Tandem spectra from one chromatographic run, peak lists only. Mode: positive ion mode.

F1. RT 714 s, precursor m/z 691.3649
trace, below 4% at m/z 572.416; 571.415.
dominant, above 50% of base peak at m/z 691.362.

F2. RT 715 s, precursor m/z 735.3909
trace, below 4% at m/z 616.439; 615.437.
dominant, above 50% of base peak at m/z 735.388.

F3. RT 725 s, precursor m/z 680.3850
trace, below 4% at m/z 413.181.
minor, 4-15% at m/z 484.264.
major, 15-50% at m/z 483.261.
dominant, above 50% of base peak at m/z 680.383.

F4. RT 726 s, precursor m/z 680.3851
trace, below 4% at m/z 413.183.
minor, 4-15% at m/z 484.264.
major, 15-50% at m/z 483.261.
dominant, above 50% of base peak at m/z 680.383.

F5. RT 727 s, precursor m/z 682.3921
trace, below 4% at m/z 449.707; 406.154; 356.777; 321.141; 217.181; 179.797; 163.109; 121.842; 93.078.
minor, 4-15% at m/z 485.262; 484.259; 480.103.
major, 15-50% at m/z 483.263.
dominant, above 50% of base peak at m/z 682.387.

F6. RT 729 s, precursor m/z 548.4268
minor, 4-15% at m/z 525.956; 434.366; 396.345; 350.697; 320.219; 284.208; 261.974; 261.872; 232.187; 162.869; 161.965; 142.938; 122.143; 92.885.
major, 15-50% at m/z 463.186.
dominant, above 50% of base peak at m/z 548.429.

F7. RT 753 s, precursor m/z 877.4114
minor, 4-15% at m/z 321.178.
major, 15-50% at m/z 877.405; 601.202; 575.188; 329.026; 319.163; 270.984.
dominant, above 50% of base peak at m/z 603.217.

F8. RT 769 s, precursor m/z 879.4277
minor, 4-15% at m/z 629.224; 577.202; 329.026; 288.994.
major, 15-50% at m/z 879.424; 321.178; 270.984.
dominant, above 50% of base peak at m/z 603.217.

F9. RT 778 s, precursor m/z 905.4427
minor, 4-15% at m/z 347.193; 321.177.
major, 15-50% at m/z 905.439; 329.025; 270.984.
dominant, above 50% of base peak at m/z 629.232; 603.217.

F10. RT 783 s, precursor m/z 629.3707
dominant, above 50% of base peak at m/z 629.369.

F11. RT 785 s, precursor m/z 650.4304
minor, 4-15% at m/z 463.904; 397.154.
major, 15-50% at m/z 563.423; 467.229.
dominant, above 50% of base peak at m/z 537.308.

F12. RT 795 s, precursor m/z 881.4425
minor, 4-15% at m/z 606.237; 604.221; 329.025; 323.194; 321.178; 288.996.
major, 15-50% at m/z 270.984.
dominant, above 50% of base peak at m/z 881.439; 605.233; 603.217.

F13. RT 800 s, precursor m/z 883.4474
trace, below 4% at m/z 340.912; 325.201.
minor, 4-15% at m/z 603.217; 331.021; 329.026; 324.196; 323.193; 321.177; 272.979; 271.987.
major, 15-50% at m/z 606.235; 604.223; 270.984.
dominant, above 50% of base peak at m/z 883.443; 607.235; 605.220.

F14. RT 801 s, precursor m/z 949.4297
minor, 4-15% at m/z 345.021; 329.025; 323.193; 270.984.
major, 15-50% at m/z 605.234.
dominant, above 50% of base peak at m/z 881.439; 603.216.

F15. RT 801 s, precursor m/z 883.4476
minor, 4-15% at m/z 603.215; 330.029; 329.026; 324.197; 323.192; 321.179; 272.982.
major, 15-50% at m/z 606.235; 604.221; 270.984.
dominant, above 50% of base peak at m/z 883.443; 607.234; 605.220.

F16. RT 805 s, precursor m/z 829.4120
minor, 4-15% at m/z 601.200; 556.220; 329.026; 319.162; 270.984.
major, 15-50% at m/z 829.409.
dominant, above 50% of base peak at m/z 555.217.

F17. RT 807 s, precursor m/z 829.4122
minor, 4-15% at m/z 556.221; 329.026; 319.162; 273.179; 270.984.
major, 15-50% at m/z 829.409; 601.202.
dominant, above 50% of base peak at m/z 555.217.

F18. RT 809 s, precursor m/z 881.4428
minor, 4-15% at m/z 606.228; 604.223; 579.212.
major, 15-50% at m/z 329.025; 323.194; 321.178; 270.984.
dominant, above 50% of base peak at m/z 881.438; 605.232; 603.217.

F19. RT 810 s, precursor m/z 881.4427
minor, 4-15% at m/z 606.232; 604.221.
major, 15-50% at m/z 329.025; 323.193; 321.178; 270.984.
dominant, above 50% of base peak at m/z 881.439; 605.232; 603.217.

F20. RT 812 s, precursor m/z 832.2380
minor, 4-15% at m/z 418.992; 415.034; 373.079; 344.975; 341.015; 303.017; 281.049; 268.977; 91.057; 73.046.
major, 15-50% at m/z 359.027; 285.008; 225.042; 221.083; 167.054; 149.044.
dominant, above 50% of base peak at m/z 355.068; 299.060; 239.094.

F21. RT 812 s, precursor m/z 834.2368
minor, 4-15% at m/z 418.994; 417.034; 416.038; 415.033; 375.077; 373.079; 346.975; 345.974; 344.975; 303.020; 287.006; 286.008; 282.053; 268.978; 226.043; 169.052; 168.055.
major, 15-50% at m/z 361.024; 360.026; 359.026; 356.068; 301.058; 300.061; 285.007; 281.048; 241.091; 240.094; 225.042; 221.083; 167.054; 149.044; 91.057.
dominant, above 50% of base peak at m/z 357.066; 355.068; 299.060; 239.093.

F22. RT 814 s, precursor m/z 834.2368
minor, 4-15% at m/z 418.995; 417.031; 416.037; 415.035; 373.079; 346.973; 281.049; 268.979; 227.040; 226.043; 223.082; 222.084; 168.056; 114.073; 73.047.
major, 15-50% at m/z 361.023; 360.024; 359.026; 356.068; 344.974; 301.058; 300.061; 287.007; 286.008; 285.008; 241.091; 240.095; 225.042; 221.083; 149.044; 91.057.
dominant, above 50% of base peak at m/z 357.066; 355.068; 299.060; 239.094; 167.054.

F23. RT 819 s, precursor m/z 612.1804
minor, 4-15% at m/z 420.991; 419.992; 418.990; 417.031; 375.075; 373.078; 346.971; 344.974; 305.017; 303.018; 300.061; 286.009; 281.048; 270.973; 268.976; 240.094; 223.081; 222.084; 221.083; 169.051; 149.044; 114.073; 73.046.
major, 15-50% at m/z 356.068; 301.057; 299.060; 287.006; 285.008; 241.091; 239.094; 167.054; 91.057.
dominant, above 50% of base peak at m/z 357.066; 355.068.

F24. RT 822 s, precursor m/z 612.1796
minor, 4-15% at m/z 595.625; 563.714; 471.275; 420.991; 375.079; 296.354; 283.711; 274.821; 268.977; 244.072; 241.092; 240.096; 197.233; 149.044; 128.070; 114.073; 84.979; 68.102; 66.005; 50.041.
major, 15-50% at m/z 356.067; 301.058; 300.061; 299.060; 287.008; 286.010; 285.009; 239.093; 221.085; 167.054; 91.057.
dominant, above 50% of base peak at m/z 357.066; 355.066.

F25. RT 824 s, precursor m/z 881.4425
minor, 4-15% at m/z 665.659; 638.067; 631.343; 629.767; 365.791; 324.759; 323.194; 299.374; 298.218; 288.995; 239.794; 212.920; 143.148; 135.928; 124.011; 84.971; 70.933; 64.940; 62.049; 61.900.
major, 15-50% at m/z 329.026; 321.178; 270.984.
dominant, above 50% of base peak at m/z 881.438; 605.232; 603.216.

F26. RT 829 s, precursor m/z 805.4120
minor, 4-15% at m/z 446.705; 329.026; 295.163; 273.180.
major, 15-50% at m/z 270.985.
dominant, above 50% of base peak at m/z 805.408; 577.201; 555.217.

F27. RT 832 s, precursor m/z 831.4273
minor, 4-15% at m/z 329.027; 321.178; 273.179; 270.984.
major, 15-50% at m/z 603.217.
dominant, above 50% of base peak at m/z 831.423; 555.217.

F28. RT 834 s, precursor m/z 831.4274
minor, 4-15% at m/z 556.222; 329.026; 321.178; 273.179; 270.984.
major, 15-50% at m/z 603.216.
dominant, above 50% of base peak at m/z 831.424; 555.217.

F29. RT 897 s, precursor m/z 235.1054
trace, below 4% at m/z 217.085; 211.926; 207.101; 193.122; 189.090; 188.958; 161.095; 151.074.
minor, 4-15% at m/z 217.121; 207.053; 189.126; 179.106; 175.110; 175.073.
major, 15-50% at m/z 111.053.
dominant, above 50% of base peak at m/z 235.104; 151.038.

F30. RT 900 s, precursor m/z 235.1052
trace, below 4% at m/z 217.158; 217.083; 207.101; 193.122; 189.126; 189.091; 175.111; 175.074.
minor, 4-15% at m/z 217.120; 179.106.
major, 15-50% at m/z 151.038; 111.053.
dominant, above 50% of base peak at m/z 235.105.

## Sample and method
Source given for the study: environmental samples
Instrument: LTQ Orbitrap Elite
Material: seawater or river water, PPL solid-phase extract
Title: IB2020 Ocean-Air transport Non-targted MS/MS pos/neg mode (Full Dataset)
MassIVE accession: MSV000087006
